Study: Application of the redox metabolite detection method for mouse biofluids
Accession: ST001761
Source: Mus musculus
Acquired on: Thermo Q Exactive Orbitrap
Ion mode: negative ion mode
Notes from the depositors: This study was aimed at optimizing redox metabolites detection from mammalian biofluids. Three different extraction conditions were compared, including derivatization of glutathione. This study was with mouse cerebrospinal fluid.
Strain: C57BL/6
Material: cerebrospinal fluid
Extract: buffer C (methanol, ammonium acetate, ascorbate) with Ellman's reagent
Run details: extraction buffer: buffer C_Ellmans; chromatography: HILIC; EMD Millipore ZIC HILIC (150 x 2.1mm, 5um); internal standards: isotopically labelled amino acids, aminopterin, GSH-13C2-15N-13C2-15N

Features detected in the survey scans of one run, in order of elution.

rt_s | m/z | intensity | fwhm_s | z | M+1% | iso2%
5 | 394.966 | 1.1e5 | 6 | - | - | -
9 | 134.048 | 3.2e4 | 9 | - | - | -
12 | 394.966 | 6.3e5 | 3 | 1 | 17 | -
12 | 257.982 | 1.9e5 | 3 | - | - | -
20 | 394.966 | 4.4e5 | 3 | - | - | -
20 | 257.982 | 6.2e4 | 5 | - | - | -
23 | 115.076 | 3.3e5 | 6 | - | - | -
24 | 93.019 | 3.2e4 | 18 | - | - | -
26 | 394.966 | 3.9e5 | 3 | 1 | 13 | -
26 | 257.982 | 7.9e4 | 3 | - | - | -
30 | 121.030 | 3.0e5 | 24 | - | - | -
30 | 89.024 | 2.6e5 | 44 | - | - | -
33 | 93.019 | 3.6e4 | 24 | - | - | -
33 | 220.147 | 3.4e4 | 6 | - | - | -
35 | 135.030 | 2.0e5 | 18 | - | - | -
35 | 394.966 | 1.2e5 | 5 | - | - | -
35 | 123.902 | 5.1e4 | 51 | - | - | -
39 | 96.977 | 9.2e4 | 14 | - | - | -
41 | 137.941 | 4.9e4 | 45 | - | - | -
42 | 394.966 | 6.5e4 | 5 | - | - | -
44 | 117.019 | 1.8e5 | 62 | - | - | -
44 | 298.047 | 3.2e4 | 11 | - | - | -
47 | 394.965 | 6.1e4 | 5 | - | - | -
47 | 134.047 | 4.0e4 | 47 | - | - | -
53 | 394.965 | 5.2e4 | 3 | - | - | -
58 | 115.076 | 3.1e5 | 9 | - | - | -
58 | 96.977 | 1.0e5 | 45 | - | - | -
58 | 94.993 | 3.8e4 | 75 | - | - | -
59 | 93.035 | 1.6e5 | 62 | - | - | -
59 | 394.965 | 7.7e4 | 5 | - | - | -
59 | 92.022 | 5.4e4 | 105 | - | - | -
64 | 394.965 | 4.9e4 | 5 | - | - | -
70 | 134.047 | 3.6e4 | 11 | - | - | -
76 | 114.936 | 5.5e4 | 9 | - | - | -
76 | 220.147 | 4.2e4 | 5 | - | - | -
77 | 394.966 | 7.5e4 | 3 | - | - | -
83 | 115.076 | 3.4e5 | 14 | - | - | -
83 | 89.024 | 2.5e5 | 41 | - | - | -
85 | 134.047 | 4.1e4 | 30 | - | - | -
85 | 169.087 | 3.2e4 | 6 | - | - | -
88 | 114.936 | 5.0e4 | 6 | - | - | -
89 | 115.076 | 3.2e5 | 6 | - | - | -
89 | 232.925 | 4.0e4 | 6 | - | - | -
93 | 394.965 | 4.4e4 | 7 | 1 | 19 | -
94 | 76.970 | 2.4e5 | 75 | - | - | -
94 | 123.902 | 4.0e4 | 29 | - | - | -
100 | 93.019 | 3.4e4 | 23 | - | - | -
103 | 86.000 | 4.5e4 | 38 | - | - | -
109 | 438.991 | 8.2e4 | 12 | - | - | -
109 | 522.910 | 4.1e4 | 3 | - | - | -
109 | 596.962 | 3.9e4 | 5 | - | - | -
110 | 410.001 | 4.7e4 | 7 | - | - | -
110 | 485.992 | 1.5e5 | 9 | 1 | 15 | -
110 | 435.958 | 8.1e4 | 7 | - | - | -
110 | 417.951 | 3.7e4 | 4 | - | - | -
112 | 506.979 | 2.6e5 | 13 | 1 | 30 | 14
112 | 276.988 | 2.0e5 | 10 | - | - | -
112 | 293.143 | 6.6e4 | 7 | - | - | -
112 | 244.016 | 6.2e4 | 6 | - | - | -
112 | 410.012 | 6.2e4 | 12 | - | - | -
112 | 227.017 | 5.1e4 | 4 | - | - | -
112 | 313.165 | 5.0e4 | 10 | - | - | -
112 | 289.024 | 4.6e4 | 7 | - | - | -
112 | 257.239 | 4.2e4 | 45 | - | - | -
112 | 288.016 | 3.5e4 | 11 | - | - | -
113 | 297.153 | 4.9e5 | 11 | 1 | 17 | 5
113 | 394.007 | 1.7e5 | 8 | - | - | -
113 | 349.009 | 5.2e5 | 7 | - | - | -
113 | 260.992 | 3.4e5 | 9 | - | - | -
113 | 265.029 | 2.6e5 | 8 | - | - | -
113 | 248.080 | 2.5e5 | 11 | - | - | -
113 | 689.155 | 1.9e5 | 8 | 1 | 35 | 23
113 | 868.987 | 1.8e5 | 9 | 1 | 37 | -
113 | 224.002 | 1.7e5 | 9 | - | - | -
113 | 123.999 | 1.5e5 | 4 | - | - | -
113 | 815.032 | 1.2e5 | 9 | - | - | -
113 | 309.174 | 1.1e5 | 15 | - | - | -
113 | 426.987 | 1.0e5 | 4 | - | - | -
113 | 179.017 | 9.1e4 | 9 | - | - | -
113 | 94.114 | 9.0e4 | 9 | - | - | -
113 | 878.978 | 8.5e4 | 7 | - | - | -
113 | 721.159 | 8.0e4 | 10 | - | - | -
113 | 749.193 | 7.8e4 | 10 | - | - | -
113 | 420.033 | 7.6e4 | 9 | - | - | -
113 | 94.753 | 6.8e4 | 12 | - | - | -
113 | 105.751 | 6.5e4 | 12 | - | - | -
113 | 337.013 | 6.2e4 | 7 | - | - | -
113 | 394.024 | 5.9e4 | 9 | - | - | -
113 | 138.002 | 5.8e4 | 12 | - | - | -
113 | 135.986 | 5.3e4 | 10 | - | - | -
113 | 481.038 | 4.8e4 | 7 | - | - | -
113 | 295.137 | 4.7e4 | 7 | - | - | -
113 | 321.174 | 4.2e4 | 3 | - | - | -
113 | 421.228 | 4.0e4 | 4 | - | - | -
113 | 280.952 | 3.7e4 | 6 | - | - | -
113 | 305.977 | 3.7e4 | 10 | - | - | -
113 | 423.233 | 3.6e4 | 4 | - | - | -
113 | 257.990 | 3.6e4 | 13 | - | - | -
113 | 339.327 | 3.2e4 | 7 | - | - | -
115 | 332.006 | 5.3e5 | 9 | - | - | -
115 | 305.019 | 1.0e5 | 10 | - | - | -
115 | 363.978 | 9.5e4 | 7 | - | - | -
115 | 675.139 | 7.9e4 | 7 | - | - | -
115 | 317.990 | 3.7e5 | 10 | - | - | -
115 | 391.025 | 3.6e5 | 8 | 1 | 25 | -
115 | 180.012 | 3.2e5 | 10 | - | - | -
115 | 334.994 | 2.7e5 | 9 | - | - | -
115 | 275.979 | 2.6e5 | 9 | - | - | -
115 | 292.006 | 1.6e5 | 7 | - | - | -
115 | 168.966 | 1.1e5 | 9 | - | - | -
115 | 151.981 | 1.1e5 | 9 | - | - | -
115 | 185.969 | 1.1e5 | 12 | - | - | -
115 | 292.999 | 1.1e5 | 9 | - | - | -
115 | 92.557 | 9.9e4 | 7 | - | - | -
115 | 259.985 | 9.6e4 | 15 | - | - | -
115 | 322.998 | 8.7e4 | 12 | - | - | -
115 | 94.113 | 7.6e4 | 9 | - | - | -
115 | 150.014 | 7.4e4 | 9 | - | - | -
115 | 442.949 | 7.2e4 | 9 | - | - | -
115 | 864.961 | 6.7e4 | 9 | - | - | -
115 | 313.079 | 6.3e4 | 6 | - | - | -
115 | 341.060 | 5.7e4 | 9 | - | - | -
115 | 412.982 | 5.6e4 | 9 | - | - | -
115 | 168.012 | 5.3e4 | 9 | - | - | -
115 | 319.987 | 4.9e4 | 9 | - | - | -
115 | 353.201 | 4.7e4 | 12 | - | - | -
115 | 165.997 | 4.4e4 | 9 | - | - | -
115 | 269.212 | 3.4e4 | 12 | - | - | -
116 | 251.013 | 1.1e5 | 10 | - | - | -
116 | 228.014 | 4.6e5 | 10 | 1 | 10 | -
116 | 290.991 | 1.7e5 | 9 | - | - | -
116 | 854.972 | 1.6e5 | 7 | - | - | -
116 | 801.016 | 1.3e5 | 7 | - | - | -
116 | 350.016 | 1.2e5 | 9 | - | - | -
116 | 209.987 | 1.1e5 | 10 | - | - | -
116 | 248.581 | 9.3e4 | 9 | - | - | -
116 | 92.555 | 8.2e4 | 9 | - | - | -
116 | 154.997 | 8.1e4 | 6 | - | - | -
116 | 735.175 | 8.0e4 | 10 | - | - | -
116 | 165.002 | 7.8e4 | 12 | - | - | -
116 | 382.998 | 7.1e4 | 10 | - | - | -
116 | 851.005 | 6.6e4 | 9 | - | - | -
116 | 236.096 | 6.3e4 | 6 | - | - | -
116 | 334.001 | 6.0e4 | 5 | - | - | -
116 | 244.997 | 4.8e4 | 9 | - | - | -
116 | 154.985 | 4.7e4 | 12 | - | - | -
116 | 239.129 | 4.6e4 | 9 | - | - | -
116 | 334.982 | 4.2e4 | 11 | - | - | -
116 | 277.145 | 4.2e4 | 10 | - | - | -
116 | 92.668 | 3.9e4 | 6 | - | - | -
116 | 277.991 | 3.9e4 | 6 | - | - | -
116 | 102.056 | 3.7e4 | 29 | - | - | -
116 | 368.982 | 3.4e4 | 9 | - | - | -
117 | 375.249 | 2.1e5 | 12 | - | - | -
117 | 352.981 | 1.6e5 | 12 | 1 | 21 | -
118 | 456.973 | 5.5e5 | 10 | 1 | 21 | 48
118 | 440.953 | 5.1e5 | 10 | 1 | 17 | -
118 | 274.001 | 4.4e5 | 9 | - | - | -
118 | 550.963 | 3.1e5 | 9 | - | - | -
118 | 416.947 | 2.8e5 | 12 | 1 | 13 | -
118 | 239.060 | 2.6e5 | 7 | - | - | -
118 | 393.022 | 2.1e5 | 10 | - | - | -
118 | 350.985 | 1.8e5 | 12 | - | - | -
118 | 241.072 | 1.5e5 | 5 | - | - | -
118 | 492.963 | 1.4e5 | 12 | 1 | 15 | -
118 | 193.008 | 1.4e5 | 12 | - | - | -
118 | 236.484 | 1.1e5 | 7 | - | - | -
118 | 377.009 | 1.0e5 | 6 | - | - | -
118 | 167.005 | 9.3e4 | 10 | - | - | -
118 | 486.940 | 7.7e4 | 9 | - | - | -
118 | 277.181 | 7.3e4 | 7 | - | - | -
118 | 336.001 | 7.3e4 | 4 | - | - | -
118 | 406.017 | 6.1e4 | 7 | - | - | -
118 | 156.001 | 6.1e4 | 7 | - | - | -
118 | 141.092 | 5.9e4 | 35 | - | - | -
118 | 120.999 | 5.1e4 | 7 | - | - | -
118 | 349.963 | 4.8e4 | 10 | - | - | -
118 | 261.005 | 4.4e4 | 3 | - | - | -
118 | 241.145 | 4.2e4 | 6 | - | - | -
118 | 220.147 | 3.8e4 | 16 | - | - | -
118 | 107.991 | 3.6e4 | 6 | - | - | -
118 | 412.972 | 3.4e4 | 3 | - | - | -
118 | 407.002 | 3.2e4 | 4 | - | - | -
119 | 349.977 | 3.7e5 | 9 | - | - | -
119 | 332.975 | 1.5e5 | 9 | 1 | 19 | 35
119 | 237.482 | 6.9e4 | 3 | - | - | -
119 | 214.489 | 6.3e4 | 7 | - | - | -
119 | 619.977 | 5.3e4 | 8 | - | - | -
119 | 378.974 | 4.9e4 | 3 | - | - | -
119 | 252.481 | 3.5e4 | 5 | - | - | -
119 | 337.205 | 3.4e4 | 6 | - | - | -
119 | 249.078 | 3.3e4 | 3 | - | - | -
119 | 252.073 | 3.2e4 | 6 | - | - | -
120 | 639.901 | 7.7e4 | 9 | 1 | 34 | -
120 | 551.956 | 5.7e4 | 9 | 1 | 32 | -
120 | 459.973 | 5.4e4 | 6 | - | - | -
120 | 269.139 | 3.6e4 | 8 | - | - | -
120 | 606.991 | 3.4e4 | 8 | - | - | -
121 | 394.965 | 4.3e5 | 3 | 1 | 14 | 13
121 | 456.940 | 1.2e5 | 18 | - | - | -
121 | 251.483 | 1.1e5 | 9 | 2 | 15 | -
121 | 257.981 | 8.9e4 | 3 | - | - | -
121 | 122.991 | 8.2e4 | 12 | - | - | -
121 | 503.974 | 7.8e4 | 10 | 1 | 38 | -
121 | 137.967 | 5.7e4 | 29 | - | - | -
121 | 522.910 | 5.7e4 | 5 | - | - | -
121 | 145.051 | 4.8e4 | 36 | - | - | -
121 | 515.991 | 4.8e4 | 9 | - | - | -
121 | 110.991 | 4.8e4 | 15 | - | - | -
121 | 149.994 | 4.7e4 | 11 | - | - | -
121 | 354.102 | 4.0e4 | 5 | - | - | -
121 | 422.012 | 3.9e4 | 3 | - | - | -
122 | 471.977 | 8.5e4 | 12 | - | - | -
122 | 163.062 | 8.1e4 | 132 | - | - | -
122 | 258.006 | 8.0e4 | 15 | - | - | -
122 | 507.974 | 3.6e4 | 9 | - | - | -
122 | 569.946 | 3.4e4 | 9 | - | - | -
122 | 210.041 | 3.3e4 | 9 | - | - | -
124 | 185.155 | 1.2e5 | 18 | - | - | -
124 | 493.958 | 3.3e4 | 5 | - | - | -
125 | 332.983 | 5.5e4 | 9 | - | - | -
125 | 376.973 | 4.3e4 | 9 | - | - | -
125 | 93.001 | 3.6e4 | 26 | - | - | -
125 | 149.097 | 3.3e4 | 24 | - | - | -
127 | 295.987 | 3.4e4 | 9 | - | - | -
127 | 166.040 | 5.7e4 | 15 | - | - | -
127 | 149.010 | 5.5e4 | 21 | - | - | -
127 | 209.095 | 4.2e4 | 8 | - | - | -
127 | 356.959 | 3.8e4 | 8 | - | - | -
127 | 93.019 | 3.4e4 | 6 | - | - | -
127 | 276.932 | 3.4e4 | 18 | - | - | -
127 | 166.044 | 3.3e4 | 17 | - | - | -
128 | 354.962 | 8.1e4 | 9 | - | - | -
128 | 212.012 | 7.6e4 | 9 | - | - | -
128 | 243.992 | 6.1e4 | 5 | - | - | -
128 | 167.038 | 5.1e4 | 14 | - | - | -
128 | 220.936 | 4.7e4 | 8 | - | - | -
128 | 154.947 | 4.3e4 | 23 | - | - | -
128 | 446.898 | 3.2e4 | 9 | - | - | -
128 | 173.118 | 3.1e4 | 17 | - | - | -
130 | 165.041 | 6.4e5 | 17 | - | - | -
130 | 96.977 | 1.1e5 | 87 | - | - | -
130 | 198.954 | 6.6e4 | 24 | - | - | -
130 | 162.960 | 6.3e4 | 20 | - | - | -
130 | 169.123 | 3.6e4 | 29 | - | - | -
130 | 279.000 | 3.2e4 | 8 | - | - | -
131 | 206.950 | 5.4e4 | 20 | - | - | -
131 | 155.071 | 3.1e4 | 15 | - | - | -
133 | 140.978 | 7.8e4 | 21 | - | - | -
133 | 258.921 | 5.6e4 | 21 | - | - | -
133 | 348.001 | 4.2e4 | 8 | - | - | -
133 | 71.014 | 4.1e4 | 27 | - | - | -
134 | 185.987 | 1.1e5 | 14 | - | - | -
134 | 188.939 | 1.1e5 | 23 | - | - | -
134 | 214.018 | 1.0e5 | 9 | - | - | -
134 | 438.991 | 1.0e5 | 11 | 1 | 20 | -
134 | 86.000 | 6.6e4 | 38 | - | - | -
134 | 168.984 | 6.2e4 | 8 | - | - | -
134 | 184.020 | 5.4e4 | 9 | - | - | -
134 | 204.913 | 5.1e4 | 18 | - | - | -
134 | 136.040 | 4.3e4 | 23 | - | - | -
134 | 154.006 | 4.0e4 | 8 | - | - | -
134 | 103.999 | 3.9e4 | 18 | - | - | -
134 | 261.491 | 3.8e4 | 6 | - | - | -
134 | 170.985 | 3.7e4 | 8 | - | - | -
134 | 146.966 | 3.6e4 | 17 | - | - | -
134 | 131.035 | 3.2e4 | 23 | - | - | -
136 | 228.932 | 9.7e4 | 18 | - | - | -
136 | 242.176 | 5.4e5 | 7 | 1 | 14 | -
136 | 197.996 | 2.1e5 | 9 | 1 | 13 | 37
136 | 393.981 | 1.4e5 | 9 | 1 | 17 | -
136 | 122.968 | 8.8e4 | 26 | - | - | -
136 | 226.181 | 8.1e4 | 18 | - | - | -
136 | 133.087 | 5.8e4 | 29 | - | - | -
136 | 320.896 | 5.4e4 | 16 | - | - | -
136 | 260.493 | 4.1e4 | 9 | - | - | -
136 | 289.932 | 4.0e4 | 8 | - | - | -
136 | 517.989 | 3.8e4 | 12 | - | - | -
136 | 99.045 | 3.4e4 | 14 | - | - | -
136 | 194.082 | 3.2e4 | 18 | - | - | -
137 | 182.010 | 9.8e4 | 17 | - | - | -
137 | 185.118 | 4.1e4 | 27 | - | - | -
137 | 261.946 | 3.8e4 | 10 | - | - | -
137 | 259.948 | 3.7e4 | 13 | - | - | -
139 | 147.020 | 1.8e5 | 6 | - | - | -
139 | 295.898 | 9.4e4 | 8 | - | - | -
139 | 298.914 | 5.2e4 | 17 | - | - | -
139 | 297.895 | 3.9e4 | 8 | - | - | -
139 | 312.055 | 3.2e4 | 8 | - | - | -
140 | 547.954 | 1.0e5 | 6 | 1 | 24 | -
140 | 646.987 | 1.6e5 | 11 | 1 | 27 | 14
140 | 307.960 | 1.3e5 | 5 | - | - | -
140 | 632.972 | 9.0e4 | 18 | - | - | -
140 | 291.920 | 6.8e4 | 6 | - | - | -
140 | 205.920 | 6.2e4 | 8 | - | - | -
140 | 203.922 | 5.7e4 | 8 | - | - | -
140 | 289.923 | 5.1e4 | 7 | - | - | -
140 | 116.960 | 4.3e4 | 29 | - | - | -
140 | 207.058 | 3.7e4 | 9 | - | - | -
142 | 228.160 | 8.8e4 | 7 | - | - | -
142 | 122.002 | 1.6e5 | 5 | - | - | -
142 | 369.952 | 1.4e5 | 9 | 1 | 12 | 25
142 | 324.949 | 4.9e4 | 5 | - | - | -
142 | 249.070 | 3.7e4 | 5 | - | - | -
142 | 163.113 | 3.5e4 | 32 | - | - | -
143 | 115.076 | 4.6e5 | 45 | - | - | -
143 | 207.012 | 3.3e5 | 9 | 1 | 9 | -
143 | 178.983 | 1.2e5 | 6 | - | - | -
143 | 148.987 | 6.2e4 | 6 | - | - | -
143 | 127.076 | 4.3e4 | 50 | - | - | -
143 | 145.123 | 3.8e4 | 48 | - | - | -
143 | 369.964 | 3.5e4 | 11 | - | - | -
143 | 113.061 | 3.4e4 | 32 | - | - | -
143 | 185.028 | 3.3e4 | 9 | - | - | -
143 | 232.925 | 3.2e4 | 8 | - | - | -
145 | 413.953 | 5.6e5 | 9 | 1 | 17 | 12
145 | 336.996 | 1.4e5 | 7 | 1 | 14 | -
145 | 178.999 | 1.2e5 | 6 | - | - | -
145 | 525.963 | 1.1e5 | 6 | 1 | 17 | -
145 | 133.012 | 8.7e4 | 8 | - | - | -
145 | 213.974 | 6.6e4 | 8 | - | - | -
145 | 703.999 | 6.6e4 | 8 | - | - | -
145 | 221.999 | 5.2e4 | 8 | - | - | -
145 | 107.050 | 4.9e4 | 26 | - | - | -
145 | 423.965 | 4.8e4 | 9 | - | - | -
145 | 170.028 | 4.3e4 | 48 | - | - | -
145 | 341.967 | 4.0e4 | 8 | - | - | -
145 | 163.076 | 4.0e4 | 8 | - | - | -
145 | 633.975 | 3.9e4 | 9 | - | - | -
145 | 117.056 | 3.5e4 | 29 | - | - | -
146 | 398.004 | 1.0e5 | 6 | - | - | -
146 | 363.998 | 5.0e4 | 5 | - | - | -
146 | 342.988 | 3.8e4 | 6 | - | - | -
146 | 424.991 | 6.4e5 | 6 | 1 | 22 | 7
146 | 235.492 | 4.3e5 | 6 | - | - | -
146 | 428.002 | 4.1e5 | 6 | 1 | 17 | 6
146 | 471.992 | 4.0e5 | 6 | 1 | 20 | 13
146 | 129.056 | 3.8e5 | 8 | - | - | -
146 | 176.035 | 2.9e5 | 8 | - | - | -
146 | 126.996 | 2.6e5 | 8 | - | - | -
146 | 394.993 | 2.2e5 | 6 | 1 | 14 | 26
146 | 110.991 | 2.2e5 | 8 | - | - | -
146 | 197.012 | 2.1e5 | 8 | - | - | -
146 | 213.497 | 2.1e5 | 8 | 2 | 18 | -
146 | 178.010 | 1.9e5 | 8 | - | - | -
146 | 114.986 | 1.9e5 | 8 | - | - | -
146 | 480.975 | 1.8e5 | 3 | 1 | 21 | 24
146 | 537.963 | 1.4e5 | 6 | 1 | 30 | -
146 | 254.013 | 1.3e5 | 6 | - | - | -
146 | 112.985 | 1.2e5 | 8 | - | - | -
146 | 198.498 | 1.2e5 | 5 | - | - | -
146 | 222.502 | 1.2e5 | 8 | - | - | -
146 | 301.974 | 1.2e5 | 6 | 1 | 26 | -
146 | 162.014 | 1.1e5 | 8 | - | - | -
146 | 305.010 | 1.1e5 | 6 | - | - | -
146 | 122.025 | 1.1e5 | 9 | - | - | -
146 | 220.493 | 1.0e5 | 6 | - | - | -
146 | 120.004 | 1.0e5 | 8 | - | - | -
146 | 309.101 | 9.0e4 | 3 | - | - | -
146 | 302.990 | 8.6e4 | 6 | - | - | -
146 | 74.991 | 8.3e4 | 122 | - | - | -
146 | 334.000 | 8.0e4 | 6 | - | - | -
146 | 189.002 | 7.9e4 | 6 | - | - | -
146 | 78.011 | 7.8e4 | 12 | - | - | -
146 | 193.992 | 7.6e4 | 12 | - | - | -
146 | 128.993 | 7.5e4 | 6 | - | - | -
146 | 116.080 | 7.5e4 | 8 | - | - | -
146 | 321.005 | 7.2e4 | 6 | - | - | -
146 | 123.009 | 6.7e4 | 9 | - | - | -
146 | 223.980 | 6.1e4 | 6 | - | - | -
146 | 337.011 | 6.0e4 | 6 | - | - | -
146 | 214.959 | 5.9e4 | 11 | - | - | -
146 | 547.963 | 5.3e4 | 11 | - | - | -
146 | 366.998 | 5.2e4 | 6 | - | - | -
146 | 153.992 | 4.8e4 | 11 | - | - | -
146 | 149.006 | 4.7e4 | 6 | - | - | -
146 | 689.984 | 4.7e4 | 6 | 1 | 23 | -
146 | 399.007 | 4.6e4 | 3 | - | - | -
146 | 191.005 | 4.4e4 | 6 | - | - | -
146 | 283.256 | 4.4e4 | 6 | - | - | -
146 | 335.008 | 4.3e4 | 6 | - | - | -
146 | 168.966 | 4.1e4 | 6 | - | - | -
146 | 445.947 | 4.0e4 | 8 | - | - | -
146 | 306.006 | 3.9e4 | 5 | - | - | -
146 | 239.968 | 3.8e4 | 6 | - | - | -
146 | 126.986 | 3.8e4 | 9 | - | - | -
146 | 490.411 | 3.7e4 | 6 | - | - | -
146 | 115.004 | 3.7e4 | 36 | - | - | -
146 | 93.019 | 3.4e4 | 12 | - | - | -
146 | 108.022 | 3.3e4 | 14 | - | - | -
146 | 178.096 | 3.2e4 | 14 | - | - | -
148 | 549.951 | 5.2e4 | 5 | - | - | -
148 | 429.919 | 4.2e4 | 5 | - | - | -
148 | 490.881 | 4.5e5 | 5 | 1 | 17 | 20
148 | 244.497 | 1.8e5 | 6 | - | - | -
148 | 662.982 | 1.6e5 | 11 | - | - | -
148 | 178.984 | 1.3e5 | 6 | - | - | -
148 | 154.963 | 1.2e5 | 8 | - | - | -
148 | 228.951 | 8.7e4 | 8 | - | - | -
148 | 156.983 | 7.7e4 | 6 | - | - | -
